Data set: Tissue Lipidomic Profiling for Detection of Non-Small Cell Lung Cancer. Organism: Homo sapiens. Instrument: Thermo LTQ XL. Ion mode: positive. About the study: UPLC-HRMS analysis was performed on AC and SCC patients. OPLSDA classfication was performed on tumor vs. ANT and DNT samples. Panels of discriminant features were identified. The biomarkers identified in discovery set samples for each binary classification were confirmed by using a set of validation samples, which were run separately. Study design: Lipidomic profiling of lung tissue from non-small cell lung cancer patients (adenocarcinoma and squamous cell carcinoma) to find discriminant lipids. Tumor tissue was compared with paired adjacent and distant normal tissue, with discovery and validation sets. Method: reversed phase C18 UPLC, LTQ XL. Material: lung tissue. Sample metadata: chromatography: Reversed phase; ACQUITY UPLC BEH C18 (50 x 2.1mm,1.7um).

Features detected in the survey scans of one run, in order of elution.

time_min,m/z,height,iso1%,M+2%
7.54,835.8760,2.2e4,-,-
7.54,835.9283,2.1e4,55,-
7.54,834.8255,1.9e4,-,-
7.54,838.0881,1.2e4,-,-
7.54,864.2979,9.0e3,-,-
7.54,867.7885,8.2e3,-,-
7.54,712.7968,8.1e3,-,-
7.54,642.4489,8.0e3,-,-
7.54,757.6268,7.7e3,-,-
7.54,776.1998,7.4e3,-,-
7.55,782.5213,5.5e4,-,-
7.55,732.5346,5.2e4,-,-
7.55,782.5029,4.4e4,-,-
7.55,782.6817,3.2e4,-,-
7.55,781.6296,2.7e4,-,-
7.55,731.7026,2.4e4,64,-
7.55,782.7390,2.3e4,-,-
7.55,782.4895,2.3e4,-,-
7.55,195.6466,2.3e4,-,-
7.55,783.6311,2.2e4,-,-
7.55,808.4902,1.6e4,-,-
7.55,807.5941,1.5e4,-,-
7.55,704.3983,1.4e4,-,-
7.55,734.3359,1.4e4,-,-
7.55,838.0358,1.3e4,-,-
7.55,790.5577,1.3e4,-,-
7.55,730.7991,1.2e4,-,-
7.55,870.1981,1.2e4,-,-
7.55,702.7740,1.2e4,-,-
7.55,834.7735,1.1e4,-,-
7.55,899.5085,1.1e4,-,-
7.55,867.7347,1.1e4,-,-
7.55,810.8104,1.1e4,-,-
7.55,940.2494,1.0e4,-,-
7.55,808.7907,1.0e4,-,-
7.55,810.5215,9.9e3,-,-
7.55,784.4882,9.9e3,-,-
7.55,938.9957,9.3e3,-,-
7.55,756.9663,7.6e3,-,-
7.55,709.3228,7.4e3,-,-
7.55,870.1423,7.3e3,-,-
7.57,757.0114,2.4e4,-,-
7.57,867.8575,2.4e4,-,-
7.57,709.2817,2.4e4,-,-
7.57,733.4279,2.3e4,65,-
7.57,898.2781,2.1e4,-,-
7.57,897.1071,1.8e4,-,-
7.57,710.2370,1.4e4,-,-
7.57,758.0643,1.4e4,-,-
7.57,899.4505,1.2e4,-,-
7.57,806.3885,1.1e4,-,-
7.57,711.1022,1.0e4,-,-
7.57,757.9183,1.0e4,-,-
7.57,757.1115,1.0e4,-,-
7.57,667.5613,1.0e4,-,-
7.57,668.4328,9.9e3,-,-
7.57,665.9881,9.8e3,-,-
7.57,708.4614,9.8e3,-,-
7.57,666.8566,9.6e3,-,-
7.57,868.9716,9.3e3,-,-
7.57,757.7026,9.3e3,100,-
7.57,759.8120,9.1e3,-,-
7.57,932.7028,8.6e3,-,-
7.57,708.6570,8.6e3,-,-
7.57,931.2670,8.5e3,-,-
7.57,707.7060,8.5e3,-,-
7.57,756.7508,7.9e3,-,-
7.57,758.8584,7.6e3,-,-
7.57,929.9700,7.2e3,-,-
7.57,931.4025,7.2e3,-,-
7.59,1465.1140,5.7e4,-,-
7.59,782.4395,1.5e4,-,-
7.59,866.5698,1.4e4,-,-
7.59,536.5056,1.3e4,-,-
7.61,807.4362,2.4e4,75,-
7.61,809.7576,2.4e4,68,-
7.61,667.6442,2.2e4,-,-
7.61,711.0614,2.1e4,-,-
7.61,865.4588,2.1e4,-,-
7.61,666.7743,1.9e4,-,-
7.61,689.0159,1.6e4,-,-
7.61,666.8940,1.5e4,-,-
7.61,666.0256,1.4e4,-,-
7.61,896.9209,1.3e4,-,-
7.61,668.5156,1.3e4,-,-
7.61,895.7530,1.1e4,-,-
7.61,845.6174,1.0e4,-,-
7.61,835.0281,1.0e4,-,-
7.61,864.1773,9.5e3,-,-
7.61,712.0193,9.4e3,-,-
7.61,780.3766,8.6e3,-,-
7.61,784.7932,8.4e3,-,-
7.61,836.0797,7.7e3,-,-
7.61,812.3891,7.3e3,-,-
7.61,734.0566,6.7e3,-,-
7.61,733.7047,6.3e3,-,-
7.61,807.7377,5.9e3,-,-
7.61,705.5331,5.6e3,-,-
7.63,384.3504,3.7e4,-,-
7.63,731.5648,2.0e4,-,-
